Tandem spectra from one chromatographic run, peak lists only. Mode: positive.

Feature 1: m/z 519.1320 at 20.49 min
281.0504 100
299.0610 74
147.0647 49
149.0441 45
73.0467 35
282.0508 22
415.0353 22
300.0623 19
503.1068 15
326.9654 13
283.0450 13
221.0835 12
344.9762 12
265.0188 10
167.0549 9
225.0420 8
416.0367 8
301.0590 8

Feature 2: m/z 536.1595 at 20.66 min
299.0610 100
281.0503 92
149.0440 60
147.0645 58
73.0466 33
503.1071 30
300.0610 29
282.0520 23
344.9761 22
519.1389 18
167.0549 17
536.1647 17
221.0833 16
283.0490 14
225.0415 14
239.0950 13
504.1078 12
326.9651 12

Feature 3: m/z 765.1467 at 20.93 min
765.1544 100
373.0990 11
223.0631 10
225.0459 10
73.0475 9
355.0695 9
281.0504 8
301.0605 8
371.1020 8
300.0618 7
224.0628 5

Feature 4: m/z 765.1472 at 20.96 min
765.1567 100
223.0638 12
373.1003 10
73.0471 10
225.0610 9
357.0702 8
281.0497 7
372.0998 7
283.0491 6
299.0605 6
301.0612 6
355.0695 6
356.0691 6
371.1026 6
763.1970 6
224.0632 5
282.0504 5
300.0632 5

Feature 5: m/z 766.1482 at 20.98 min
766.1581 100
357.0699 5
373.1003 5
223.0629 4

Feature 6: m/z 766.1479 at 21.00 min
766.1572 100
223.0639 9
301.0586 7
357.0683 7
224.0645 6

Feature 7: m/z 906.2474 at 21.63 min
355.0700 100
906.2593 96
221.0836 93
239.0947 58
341.0175 56
359.0291 55
147.0651 55
281.0508 54
299.0620 52
149.0450 52
73.0467 47
225.0427 44
429.0892 36
356.0709 31
207.0314 29
266.9991 22
360.0290 18
222.0849 17

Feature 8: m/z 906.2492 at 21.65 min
355.0702 100
221.0839 85
906.2591 80
341.0169 55
359.0283 54
299.0615 51
73.0467 51
239.0942 50
149.0442 48
281.0513 46
147.0653 43
225.0430 38
429.0892 31
356.0704 28
207.0315 27
285.0101 20
222.0845 19
266.9994 18

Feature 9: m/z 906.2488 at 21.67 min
355.0702 100
221.0838 98
906.2601 82
359.0278 61
299.0620 58
341.0172 56
239.0942 55
281.0511 55
73.0467 52
147.0653 52
149.0446 51
225.0422 43
429.0887 37
207.0318 34
356.0705 26
285.0095 24
266.9982 24
360.0287 18

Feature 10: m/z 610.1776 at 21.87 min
355.0691 100
73.0468 77
610.1832 71
221.0838 59
266.9987 50
281.0506 46
285.0088 41
147.0650 36
149.0442 34
299.0609 34
356.0702 32
239.0943 29
400.9850 17
357.0672 14
282.0513 13
267.9993 11
222.0843 10
286.0091 10

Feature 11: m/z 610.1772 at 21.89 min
355.0694 100
73.0468 70
610.1837 66
221.0838 61
266.9988 56
281.0508 50
147.0650 39
285.0094 39
356.0702 32
149.0444 31
299.0617 30
239.0945 24
400.9847 19
357.0671 14
267.9994 13
222.0847 12
282.0514 12
286.0103 9

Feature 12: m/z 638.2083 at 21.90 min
638.2157 100

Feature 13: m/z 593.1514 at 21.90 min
355.0695 100
73.0471 39
356.0704 31
285.0091 30
221.0842 26
299.0619 25
239.0950 21
147.0652 21
266.9988 20
149.0445 20
281.0511 18
357.0684 16
371.0997 8
267.9995 6
222.0855 5
400.9851 5
300.0630 4
225.0432 4

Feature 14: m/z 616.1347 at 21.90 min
616.1402 100
614.1803 46
357.0674 26
73.0470 23
358.0674 18
359.0643 17
223.0820 14
268.9973 11
301.0591 11
356.0689 9
283.0486 9
241.0934 9
287.0070 9
221.0834 9
149.0443 9
75.0438 8
151.0419 7
147.0641 7

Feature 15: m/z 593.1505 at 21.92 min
355.0690 100
73.0467 59
221.0838 32
356.0700 30
285.0093 30
266.9984 25
281.0507 22
299.0608 21
147.0652 18
149.0442 18
239.0943 18
357.0683 16
286.0090 7
400.9844 7
267.9985 7
268.9902 6
167.0548 5
371.1007 5

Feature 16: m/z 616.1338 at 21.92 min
616.1396 100
614.1804 38
73.0468 23
357.0670 21
359.0670 17
358.0683 16
223.0820 12
268.9964 10
75.0438 9
283.0490 9
301.0591 8
287.0082 8
221.0849 8
147.0649 7
222.0848 6
149.0450 6
356.0699 6
269.9977 5

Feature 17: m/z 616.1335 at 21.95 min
616.1403 100
614.1807 22
73.0470 21
357.0676 17
359.0658 14
358.0679 10
223.0815 10
283.0482 9
268.9969 7
287.0070 7
147.0655 7
301.0583 7
221.0823 6
75.0441 6
222.0841 6
149.0444 6
149.0636 5
74.0477 5

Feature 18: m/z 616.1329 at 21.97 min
616.1400 100
614.1808 21
73.0467 17
357.0681 16
358.0673 11
359.0663 10
223.0823 10
268.9958 9
287.0072 7
283.0475 6
149.0446 6
147.0647 6
75.0438 6
241.0924 5
149.0626 5
269.9980 5
356.0703 5
301.0602 5

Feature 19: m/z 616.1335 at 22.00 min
616.1406 100
73.0470 19
614.1816 18
357.0675 16
359.0656 11
358.0682 10
223.0816 9
268.9976 8
283.0474 7
287.0077 7
241.0924 7
147.0653 6
221.0841 6
149.0450 6
301.0599 6
149.0624 5
75.0436 5
269.9958 5

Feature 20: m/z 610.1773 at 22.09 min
355.0689 100
610.1829 68
73.0467 68
221.0836 63
266.9984 57
281.0504 50
147.0649 39
285.0092 37
356.0695 33
149.0442 30
299.0611 29
239.0942 24
400.9839 19
357.0668 16
267.9990 13
222.0845 12
282.0510 12
326.9651 9

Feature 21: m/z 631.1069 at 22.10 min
631.1121 100

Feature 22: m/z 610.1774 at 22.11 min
355.0694 100
610.1840 68
73.0468 65
221.0838 58
266.9984 51
281.0505 44
285.0092 37
147.0651 35
356.0703 32
149.0443 31
299.0614 29
239.0945 22
400.9849 17
357.0676 16
222.0844 11
267.9991 11
282.0521 10
286.0097 9

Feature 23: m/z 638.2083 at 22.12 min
638.2148 100

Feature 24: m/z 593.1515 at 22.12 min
355.0694 100
73.0468 53
356.0708 27
285.0092 25
221.0835 25
239.0945 22
266.9987 21
149.0443 19
299.0610 19
281.0504 18
357.0670 14
147.0653 14
371.1012 8
400.9850 5
167.0545 5
286.0099 5

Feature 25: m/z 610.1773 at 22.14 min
355.0695 100
73.0469 68
610.1837 67
221.0838 58
266.9988 52
281.0510 46
285.0095 38
147.0653 37
356.0704 32
149.0445 30
299.0614 30
239.0947 26
400.9846 18
357.0676 15
267.9992 12
222.0848 12
282.0518 11
286.0099 10

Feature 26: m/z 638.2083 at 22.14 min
638.2153 100

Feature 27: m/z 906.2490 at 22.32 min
355.0692 100
221.0839 92
906.2572 74
73.0468 61
239.0945 60
299.0606 56
341.0165 54
359.0292 54
147.0648 50
281.0509 50
149.0444 50
225.0427 43
429.0892 30
356.0704 27
207.0320 25
285.0115 21
266.9984 20
360.0296 18

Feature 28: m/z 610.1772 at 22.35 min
355.0694 100
73.0468 94
610.1841 79
221.0837 69
266.9988 58
285.0093 54
149.0445 44
281.0508 44
147.0651 42
299.0614 38
239.0945 36
356.0705 31
357.0682 16
400.9839 16
286.0098 14
282.0507 13
222.0840 13
267.9994 12

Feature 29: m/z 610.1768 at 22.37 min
355.0700 100
73.0468 96
610.1839 73
221.0843 64
285.0096 58
266.9991 53
281.0511 46
147.0650 43
299.0616 41
149.0444 40
239.0945 36
356.0706 35
400.9853 16
357.0683 16
222.0855 13
267.9989 11
282.0516 10
286.0101 10

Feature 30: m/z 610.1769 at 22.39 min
73.0469 100
355.0698 88
610.1836 63
221.0843 50
266.9985 50
285.0093 49
147.0655 41
149.0444 40
281.0508 40
299.0617 36
239.0945 35
356.0704 29
357.0673 15
400.9836 12
222.0848 12
267.9998 11
282.0518 11
300.0624 10

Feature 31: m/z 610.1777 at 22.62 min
73.0469 100
355.0696 98
610.1835 66
221.0838 55
285.0096 52
266.9993 45
149.0441 45
299.0612 42
147.0655 41
281.0511 36
239.0936 34
356.0706 24
357.0688 17
400.9844 12
286.0106 12
167.0542 12
300.0627 10
418.9951 10

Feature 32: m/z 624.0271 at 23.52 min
622.0271 100
540.0067 11
477.9883 7
475.9930 7
393.9705 6
331.9528 6
455.9870 5
558.0158 5
351.9601 3

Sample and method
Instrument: impact
Run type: blank
Project: Burkholderia trimethoprim LB
Tags: Burkholderia, Trimethoprim
